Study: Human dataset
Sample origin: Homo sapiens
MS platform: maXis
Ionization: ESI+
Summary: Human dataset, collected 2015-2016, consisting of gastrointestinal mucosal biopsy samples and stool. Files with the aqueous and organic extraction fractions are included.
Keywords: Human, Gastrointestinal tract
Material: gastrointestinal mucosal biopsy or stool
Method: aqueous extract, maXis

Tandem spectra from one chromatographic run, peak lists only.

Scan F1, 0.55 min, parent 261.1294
ABUNDANT (>50%) at m/z 261.129.
LOW ABUNDANCE (<15%) at m/z 119.045 129.101 130.068 130.965 136.055 139.982 140.149 154.935 155.087 172.074 187.037 197.137 218.119.

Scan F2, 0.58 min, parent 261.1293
ABUNDANT (>50%) at m/z 261.129.
LESS ABUNDANT (15-50%) at m/z 154.929.
LOW ABUNDANCE (<15%) at m/z 100.020 130.073 137.116 143.075 152.106 162.093 165.067 166.096 168.064 197.124 203.083 243.137.

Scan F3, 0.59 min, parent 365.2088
ABUNDANT (>50%) at m/z 129.102 141.101 147.112 157.095 185.092 185.162 262.138 284.121 333.174.
LESS ABUNDANT (15-50%) at m/z 130.086 158.098 226.116 238.117 244.128.

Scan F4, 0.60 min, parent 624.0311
ABUNDANT (>50%) at m/z 622.029.
LOW ABUNDANCE (<15%) at m/z 331.952 351.958 393.969 413.974 415.970 455.985 457.982 475.991 477.987 540.005 541.006 558.014 624.031.

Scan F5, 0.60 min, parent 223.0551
ABUNDANT (>50%) at m/z 108.068 185.081 186.089.
LESS ABUNDANT (15-50%) at m/z 107.060 159.078 187.092 221.057 223.057.
LOW ABUNDANCE (<15%) at m/z 120.080 149.021 169.064 170.069 171.075 175.087.

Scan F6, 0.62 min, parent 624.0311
ABUNDANT (>50%) at m/z 622.028.
LOW ABUNDANCE (<15%) at m/z 331.952 393.968 413.975 415.972 455.985 475.990 477.987 540.004 541.007 558.013 624.032.

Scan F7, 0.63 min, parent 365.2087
ABUNDANT (>50%) at m/z 129.103 147.114 157.096 185.090 185.164 262.138.
LESS ABUNDANT (15-50%) at m/z 130.086 141.101 159.078 167.078 238.118 245.118 284.122 333.174.

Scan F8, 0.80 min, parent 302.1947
ABUNDANT (>50%) at m/z 185.081 186.089 221.059.
LESS ABUNDANT (15-50%) at m/z 108.068 204.031 223.055.
LOW ABUNDANCE (<15%) at m/z 102.089 107.058 110.074 128.109 158.075 187.093 219.045 222.062.

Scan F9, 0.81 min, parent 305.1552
ABUNDANT (>50%) at m/z 305.154.
LESS ABUNDANT (15-50%) at m/z 186.088.
LOW ABUNDANCE (<15%) at m/z 103.097 107.062 110.076 111.074 130.059 143.121 212.044 220.073 221.044 223.052 234.147 244.932.

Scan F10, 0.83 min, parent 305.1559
ABUNDANT (>50%) at m/z 305.156.
LOW ABUNDANCE (<15%) at m/z 109.105 110.068 112.082 132.103 133.105 159.110 169.994 173.027 186.091 187.096 191.022 238.999 273.879.

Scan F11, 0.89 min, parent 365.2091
ABUNDANT (>50%) at m/z 129.102 130.086 141.102 147.112 157.096 185.091 185.164 262.136 284.121 333.176.
LESS ABUNDANT (15-50%) at m/z 167.080 169.096 238.116 256.127.

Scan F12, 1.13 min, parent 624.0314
ABUNDANT (>50%) at m/z 622.029.
LOW ABUNDANCE (<15%) at m/z 331.952 351.958 393.969 413.974 415.970 455.987 475.991 477.987 540.005 541.006 558.014 624.032.

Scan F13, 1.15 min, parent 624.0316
ABUNDANT (>50%) at m/z 622.029.
LOW ABUNDANCE (<15%) at m/z 289.942 331.952 351.959 393.969 413.974 415.971 455.986 475.992 477.987 540.004 541.006 558.014 624.031.

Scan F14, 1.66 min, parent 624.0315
ABUNDANT (>50%) at m/z 622.029.
LOW ABUNDANCE (<15%) at m/z 331.952 351.958 393.968 413.975 415.970 455.986 475.992 477.987 540.005 541.005 558.014 624.031.

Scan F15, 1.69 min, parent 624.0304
ABUNDANT (>50%) at m/z 622.029.
LOW ABUNDANCE (<15%) at m/z 289.942 331.951 351.958 393.969 413.974 415.970 455.985 475.991 477.987 540.004 541.005 558.014 624.031.

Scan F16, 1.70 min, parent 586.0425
ABUNDANT (>50%) at m/z 558.016.
LESS ABUNDANT (15-50%) at m/z 122.059 207.143 223.090 586.041.
LOW ABUNDANCE (<15%) at m/z 136.078 226.111 233.086 245.172 266.079 435.345 455.996 511.688 559.026.

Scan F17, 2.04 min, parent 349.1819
ABUNDANT (>50%) at m/z 349.181.
LOW ABUNDANCE (<15%) at m/z 120.080 155.115 156.074 196.099 212.101 213.049 213.095 261.151 328.022 337.120 340.805 347.213 347.350.

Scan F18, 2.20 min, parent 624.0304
ABUNDANT (>50%) at m/z 622.029.
LOW ABUNDANCE (<15%) at m/z 331.953 351.959 393.969 413.974 415.971 455.985 475.991 477.988 540.005 541.006 558.016 624.031.

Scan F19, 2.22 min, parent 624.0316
ABUNDANT (>50%) at m/z 622.029.
LOW ABUNDANCE (<15%) at m/z 331.953 351.958 393.969 413.974 415.970 455.985 475.992 477.987 540.004 541.007 558.015 624.030.

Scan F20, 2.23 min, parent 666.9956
ABUNDANT (>50%) at m/z 622.027.
LOW ABUNDANCE (<15%) at m/z 101.122 129.066 351.959 401.697 434.131 461.460 477.999 540.000 550.868 582.006 602.017 620.089 623.030.

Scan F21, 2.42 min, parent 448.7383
ABUNDANT (>50%) at m/z 159.092.
LESS ABUNDANT (15-50%) at m/z 110.067 129.100 130.065 132.078 156.077 186.123 187.108 280.105 284.132.
LOW ABUNDANCE (<15%) at m/z 157.093 170.059 227.113 414.211.

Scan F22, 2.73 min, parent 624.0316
ABUNDANT (>50%) at m/z 622.029.
LOW ABUNDANCE (<15%) at m/z 289.942 331.953 351.958 393.968 413.973 415.970 455.985 475.991 477.987 540.004 541.005 558.014 624.031.

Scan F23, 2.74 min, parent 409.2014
ABUNDANT (>50%) at m/z 391.193 409.202.
LESS ABUNDANT (15-50%) at m/z 120.080 195.092.
LOW ABUNDANCE (<15%) at m/z 110.074 121.080 129.100 136.074 195.113 225.094 258.141 263.094 365.147 381.147.

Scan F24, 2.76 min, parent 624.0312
ABUNDANT (>50%) at m/z 622.029.
LOW ABUNDANCE (<15%) at m/z 289.942 331.952 351.958 393.968 413.976 415.970 455.985 475.991 477.987 540.005 541.007 558.014 624.031.

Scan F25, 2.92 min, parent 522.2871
ABUNDANT (>50%) at m/z 129.101 185.164 213.160.
LESS ABUNDANT (15-50%) at m/z 157.096 169.096 185.090 212.139 214.165 226.118 238.117 244.127 284.119 300.188 372.694.

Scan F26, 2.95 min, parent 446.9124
ABUNDANT (>50%) at m/z 129.102 156.076 159.090.
LESS ABUNDANT (15-50%) at m/z 110.070 136.075 141.102 167.080 172.065 197.127 216.095 216.132 229.147 270.144 284.134.

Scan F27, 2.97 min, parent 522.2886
ABUNDANT (>50%) at m/z 185.163 213.159.
LESS ABUNDANT (15-50%) at m/z 129.101 141.104 157.096 185.092 201.124 226.118 244.127 284.122 372.697 412.217.
LOW ABUNDANCE (<15%) at m/z 323.164 371.151.

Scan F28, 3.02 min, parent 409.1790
ABUNDANT (>50%) at m/z 409.181.
LESS ABUNDANT (15-50%) at m/z 129.100 136.075 173.128 197.124 243.162 255.140 266.081 391.188 407.186.
LOW ABUNDANCE (<15%) at m/z 110.072 130.048 297.157 340.215.

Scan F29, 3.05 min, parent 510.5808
ABUNDANT (>50%) at m/z 110.071 136.075.
LESS ABUNDANT (15-50%) at m/z 102.055 129.101 175.119 201.087 209.106 266.120 269.124 287.132 337.195 417.246 488.281 493.252.

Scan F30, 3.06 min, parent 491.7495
ABUNDANT (>50%) at m/z 141.065 156.077 159.076 187.070 216.096 227.113 258.108.
LESS ABUNDANT (15-50%) at m/z 110.071 129.099 136.075 157.132 209.102 285.154 287.135.
